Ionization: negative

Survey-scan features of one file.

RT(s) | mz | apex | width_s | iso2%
355 | 102.952 | 3.2e1 | 16 | -
356 | 521.341 | 4.4e1 | 12 | -
356 | 835.356 | 1.9e1 | 6 | -
356 | 145.938 | 1.3e1 | 9 | -
356 | 583.256 | 1.0e1 | 5 | -
356 | 519.317 | 6.2e1 | 7 | -
356 | 677.141 | 2.2e1 | 6 | -
356 | 162.987 | 1.5e1 | 10 | -
356 | 767.405 | 8.4e0 | 3 | -
356 | 573.230 | 6.1e0 | 3 | -
357 | 103.923 | 1.6e1 | 14 | -
357 | 352.849 | 8.1e0 | 4 | -
357 | 183.018 | 1.4e1 | 9 | -
357 | 134.994 | 1.3e1 | 5 | -
357 | 218.875 | 8.1e0 | 6 | -
357 | 694.232 | 6.1e0 | 5 | -
358 | 554.038 | 2.0e1 | 4 | -
358 | 521.335 | 4.4e1 | 12 | -
359 | 100.932 | 1.7e1 | 4 | -
359 | 634.271 | 1.6e1 | 3 | -
359 | 146.934 | 1.2e1 | 7 | -
359 | 190.929 | 9.1e0 | 3 | -
360 | 589.276 | 2.6e1 | 5 | -
360 | 589.266 | 2.6e1 | 4 | -
360 | 592.185 | 2.6e1 | 6 | -
360 | 564.090 | 1.2e1 | 4 | -
361 | 529.026 | 4.1e1 | 4 | -
361 | 115.921 | 2.2e1 | 6 | -
361 | 953.230 | 1.7e1 | 5 | -
361 | 563.025 | 1.2e1 | 5 | -
361 | 367.096 | 8.1e0 | 6 | -
361 | 112.986 | 7.1e0 | 4 | -
361 | 586.045 | 3.1e1 | 6 | -
361 | 592.021 | 3.0e1 | 3 | -
361 | 344.895 | 1.2e1 | 5 | -
361 | 925.373 | 9.8e0 | 5 | -
361 | 627.013 | 6.1e0 | 4 | -
362 | 341.111 | 5.0e1 | 5 | -
362 | 532.031 | 2.3e1 | 4 | -
362 | 565.362 | 6.1e0 | 5 | -
362 | 487.125 | 4.3e1 | 6 | -
362 | 496.097 | 3.4e1 | 6 | -
362 | 162.985 | 1.4e1 | 5 | -
363 | 591.027 | 6.7e1 | 6 | -
363 | 371.120 | 5.5e1 | 6 | -
363 | 428.098 | 1.9e1 | 3 | -
363 | 561.326 | 1.2e1 | 5 | -
363 | 827.339 | 6.8e0 | 6 | -
364 | 430.120 | 4.3e1 | 6 | -
364 | 118.936 | 5.1e0 | 4 | -
364 | 584.203 | 4.1e0 | 5 | -
365 | 145.930 | 9.1e0 | 6 | -
365 | 642.130 | 8.1e0 | 6 | -
365 | 522.338 | 1.3e1 | 3 | -
365 | 691.111 | 1.0e1 | 5 | -
366 | 162.989 | 1.3e1 | 5 | -
366 | 112.989 | 6.1e0 | 3 | -
366 | 661.270 | 1.7e1 | 3 | -
366 | 100.935 | 1.6e1 | 19 | -
366 | 145.934 | 1.5e1 | 6 | -
366 | 178.978 | 1.4e1 | 3 | -
368 | 563.341 | 1.5e1 | 4 | -
368 | 134.991 | 9.1e0 | 9 | -
368 | 429.175 | 3.5e1 | 4 | -
368 | 134.988 | 1.5e1 | 5 | -
368 | 134.902 | 4.1e0 | 6 | -
369 | 575.140 | 7.1e0 | 5 | -
369 | 429.183 | 3.8e1 | 6 | -
370 | 173.880 | 1.4e1 | 5 | -
370 | 178.983 | 1.0e1 | 5 | -
370 | 118.995 | 9.7e0 | 7 | -
370 | 624.197 | 4.1e0 | 4 | -
370 | 533.299 | 1.0e1 | 4 | -
371 | 551.168 | 1.9e1 | 6 | -
371 | 791.298 | 6.1e0 | 4 | -
372 | 178.980 | 1.2e1 | 7 | -
372 | 218.868 | 1.1e1 | 4 | -
372 | 114.934 | 8.1e0 | 5 | -
372 | 103.923 | 1.7e1 | 6 | -
372 | 118.938 | 8.1e0 | 4 | -
373 | 647.259 | 5.1e0 | 6 | -
373 | 206.981 | 2.2e1 | 3 | -
373 | 146.942 | 2.0e1 | 11 | -
373 | 561.321 | 1.5e1 | 4 | -
374 | 853.376 | 6.1e0 | 4 | -
375 | 469.180 | 5.1e0 | 4 | -
376 | 572.239 | 1.4e1 | 6 | -
376 | 218.868 | 1.2e1 | 5 | -
376 | 691.104 | 1.2e1 | 4 | -
377 | 162.984 | 1.5e1 | 5 | -
377 | 677.148 | 9.1e0 | 5 | -
377 | 102.950 | 3.1e1 | 23 | -
378 | 561.333 | 2.0e1 | 8 | -
378 | 190.930 | 1.6e1 | 4 | -
378 | 577.324 | 1.2e1 | 4 | -
378 | 114.939 | 8.1e0 | 5 | -
378 | 101.945 | 9.3e0 | 6 | -
378 | 112.992 | 7.1e0 | 4 | -
379 | 677.267 | 1.2e1 | 4 | -
379 | 341.100 | 1.0e1 | 4 | -
